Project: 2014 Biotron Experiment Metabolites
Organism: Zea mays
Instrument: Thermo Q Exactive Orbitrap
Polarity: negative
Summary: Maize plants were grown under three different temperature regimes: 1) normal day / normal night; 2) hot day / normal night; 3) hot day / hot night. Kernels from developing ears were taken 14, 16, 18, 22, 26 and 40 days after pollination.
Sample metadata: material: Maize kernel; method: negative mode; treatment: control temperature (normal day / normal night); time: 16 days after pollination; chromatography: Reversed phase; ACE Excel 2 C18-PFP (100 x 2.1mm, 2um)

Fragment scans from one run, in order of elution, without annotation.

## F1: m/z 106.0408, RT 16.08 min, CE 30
106.0410|100
93.6048|11
87.3951|9
76.5186|9
65.0137|25
58.7768|13
58.1054|9

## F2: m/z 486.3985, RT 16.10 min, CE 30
440.3980|100
147.8398|87
114.8910|97
73.9203|77
53.9931|79

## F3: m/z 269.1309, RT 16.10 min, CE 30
269.1310|82
227.3969|5
160.6113|4
140.4129|4
113.5916|4
86.6758|4
70.5207|4
67.6893|4
62.9633|100
61.7744|5

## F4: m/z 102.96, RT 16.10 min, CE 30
95.9037|47
74.9611|91
59.0130|100

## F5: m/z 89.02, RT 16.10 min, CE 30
89.0240|100
79.3810|2
59.0130|8

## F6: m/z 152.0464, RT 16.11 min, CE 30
152.0473|100
132.0475|71
96.6428|69
84.6150|83
74.0985|62
65.7679|69
58.5041|76
53.3241|72
50.6497|66
50.4029|71

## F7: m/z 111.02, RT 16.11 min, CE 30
111.0198|13
59.0131|100

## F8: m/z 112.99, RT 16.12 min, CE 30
84.9903|5
68.9950|100

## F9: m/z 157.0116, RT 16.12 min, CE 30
89.0240|100

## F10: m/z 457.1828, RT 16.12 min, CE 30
142.8661|91
109.5140|100
101.7160|97
88.4711|91
59.1467|87

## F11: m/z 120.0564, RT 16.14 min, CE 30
120.0565|100
71.0131|24
61.9875|33
54.9702|15
54.0814|17

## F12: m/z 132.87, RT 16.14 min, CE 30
132.8679|100
115.0037|6
68.9949|1
51.9331|1

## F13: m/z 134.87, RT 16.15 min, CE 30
115.0207|100

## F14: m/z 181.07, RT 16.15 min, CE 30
181.0721|13
112.9854|100
101.0240|6
86.9859|6
59.0131|5

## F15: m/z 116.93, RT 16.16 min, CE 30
116.9284|100
99.9256|16
89.0140|2
73.0290|10
71.0131|5
59.0130|2

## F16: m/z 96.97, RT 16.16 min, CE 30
96.9693|19
78.9585|100

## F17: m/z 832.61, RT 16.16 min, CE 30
553.2761|12
391.2271|24
297.0386|10
283.2640|36
282.2512|7
281.2487|92
280.2359|11
279.2329|50
278.2204|22
277.2171|59
259.0231|6
256.2364|20
255.2333|100
242.0149|6
241.0116|71
223.0007|18
152.9960|32
78.9584|18

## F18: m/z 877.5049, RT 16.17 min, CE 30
862.1444|5
810.5242|7
809.5179|42
568.2765|5
553.2794|23
391.2268|25
297.0373|6
256.2368|8
255.2335|100
241.0119|37
223.0000|9
152.9959|15
112.9858|4

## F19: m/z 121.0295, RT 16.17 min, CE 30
121.0295|100
118.8914|10
77.9537|10

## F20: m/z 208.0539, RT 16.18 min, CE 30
181.0032|15
166.0621|13
162.0487|11
161.0451|100
114.0592|8
73.0288|51
59.0130|11

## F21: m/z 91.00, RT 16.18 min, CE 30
81.5022|100
69.1146|94
55.3464|84

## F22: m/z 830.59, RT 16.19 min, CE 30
553.2794|13
391.2258|18
297.0381|8
284.2685|5
283.2640|33
281.2477|11
280.2359|14
279.2329|100
277.2170|77
259.0221|6
255.2332|80
241.0115|49
223.0007|12
168.0432|5
152.9958|20
78.9583|13

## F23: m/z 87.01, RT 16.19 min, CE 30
87.0082|100
73.1907|10

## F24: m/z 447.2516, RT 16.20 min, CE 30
280.2347|11
279.2329|100
167.0111|5

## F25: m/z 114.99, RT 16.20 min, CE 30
89.0136|12
71.0128|15
69.9982|46
68.9951|100

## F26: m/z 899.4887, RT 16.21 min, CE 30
832.4987|8
831.4982|33
553.2795|20
391.2257|24
297.0389|5
279.2334|6
277.2175|78
255.2334|100
241.0122|51
222.9999|4
152.9960|20
112.9858|81
78.9584|6

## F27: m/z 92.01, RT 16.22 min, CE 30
74.9515|39
65.0137|100
63.0052|69

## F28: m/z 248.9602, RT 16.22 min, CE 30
112.9858|100

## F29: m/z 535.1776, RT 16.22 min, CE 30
470.1714|9
469.1682|100
449.1619|31
401.2082|7
98.9716|88
96.9921|27
96.9758|12
92.1036|22
91.9395|6

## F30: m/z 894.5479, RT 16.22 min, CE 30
279.2321|5
112.9858|100

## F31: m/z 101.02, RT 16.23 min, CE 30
73.0290|100
71.0131|14
59.0131|19
55.0182|14

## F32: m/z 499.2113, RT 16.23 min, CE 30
246.8027|96
150.0553|100
141.3732|89
131.5309|100
109.3181|92
69.9562|83

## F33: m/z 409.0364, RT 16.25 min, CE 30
397.3921|6
343.0257|7
323.0180|90
189.0340|8
169.0270|26
152.9960|6
152.9851|6
98.9716|100
96.9758|30
92.1037|17

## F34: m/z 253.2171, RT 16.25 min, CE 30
253.2171|100
117.0192|6
92.1024|10
67.9599|5

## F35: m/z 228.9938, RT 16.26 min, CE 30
182.9892|35
112.9855|100
68.9948|9

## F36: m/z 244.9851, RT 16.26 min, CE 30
234.4349|10
180.9886|100
123.2940|10
122.7953|10
122.0337|10
84.2659|10
82.5287|9
77.4806|10
61.7747|10
58.3042|10

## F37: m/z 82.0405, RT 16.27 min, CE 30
82.0406|100
66.5347|14
66.4284|15

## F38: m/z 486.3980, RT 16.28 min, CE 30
384.4181|100
136.1647|67
91.1147|64
54.0465|65

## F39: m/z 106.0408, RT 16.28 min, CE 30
106.0410|100
65.0137|46
56.2953|10

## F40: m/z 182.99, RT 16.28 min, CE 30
112.9857|100
68.9951|32

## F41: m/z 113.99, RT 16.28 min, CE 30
84.9903|4
68.9950|100

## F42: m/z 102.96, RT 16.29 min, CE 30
102.9566|26
74.9611|42
61.9877|24
59.0130|100
57.0336|20

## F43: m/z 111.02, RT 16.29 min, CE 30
111.0202|12
59.0131|100

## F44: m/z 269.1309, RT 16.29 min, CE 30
269.1313|90
266.7998|6
62.9633|100

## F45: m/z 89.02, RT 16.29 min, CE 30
89.0240|100
73.8035|2
59.0130|5
52.3208|2
50.4962|2

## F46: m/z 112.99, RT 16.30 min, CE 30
84.9902|4
68.9951|100

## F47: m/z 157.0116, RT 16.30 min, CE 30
89.0240|100

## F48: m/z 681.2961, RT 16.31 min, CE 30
653.3030|100
537.8298|26
369.7646|23
316.8330|24
285.1257|27
137.0065|24
92.1105|79
78.9585|42

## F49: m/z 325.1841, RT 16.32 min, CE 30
325.1841|100
295.2388|5
159.9759|4
52.0672|4
50.9009|5

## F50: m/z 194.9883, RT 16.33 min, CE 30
181.0012|20
130.9924|100

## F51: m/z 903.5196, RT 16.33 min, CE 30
836.5330|9
835.5386|60
758.4785|6
579.2947|7
553.2786|28
391.2262|38
297.0370|8
282.2522|11
281.2485|94
279.2317|7
259.0247|6
256.2369|9
255.2337|100
241.0118|77
223.0010|25
152.9957|39
112.9849|8
78.9582|9

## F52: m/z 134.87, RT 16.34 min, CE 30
115.0202|100
83.9034|22
78.9913|20
70.9943|20

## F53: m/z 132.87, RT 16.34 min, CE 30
132.8679|100
115.0036|4
88.8739|1
71.0132|3
68.9950|1

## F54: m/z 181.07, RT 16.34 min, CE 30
181.0720|13
112.9854|100
101.0240|4
86.9860|5
59.0131|4

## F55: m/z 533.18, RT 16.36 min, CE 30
447.1610|100
386.1678|14
221.8068|13
220.1144|15
170.8783|12
134.1158|13
112.8656|15
98.9860|12
96.9761|25
94.9804|16
70.0401|12

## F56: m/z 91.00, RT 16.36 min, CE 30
76.4311|84
74.9902|94
69.2947|100

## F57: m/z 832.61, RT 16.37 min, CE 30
553.2794|8
391.2261|14
297.0383|8
284.2681|9
283.2640|39
282.2511|10
281.2475|100
280.2363|14
279.2331|46
278.2206|16
277.2173|44
256.2366|17
255.2334|80
241.0117|57
223.0006|14
168.0426|5
152.9959|21
78.9585|15

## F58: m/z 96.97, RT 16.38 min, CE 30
96.9694|19
78.9585|100

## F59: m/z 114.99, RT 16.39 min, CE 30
89.0137|21
71.0131|14
69.9982|47
68.9951|100

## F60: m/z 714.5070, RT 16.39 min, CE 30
280.2366|10
279.2329|100
255.2336|32
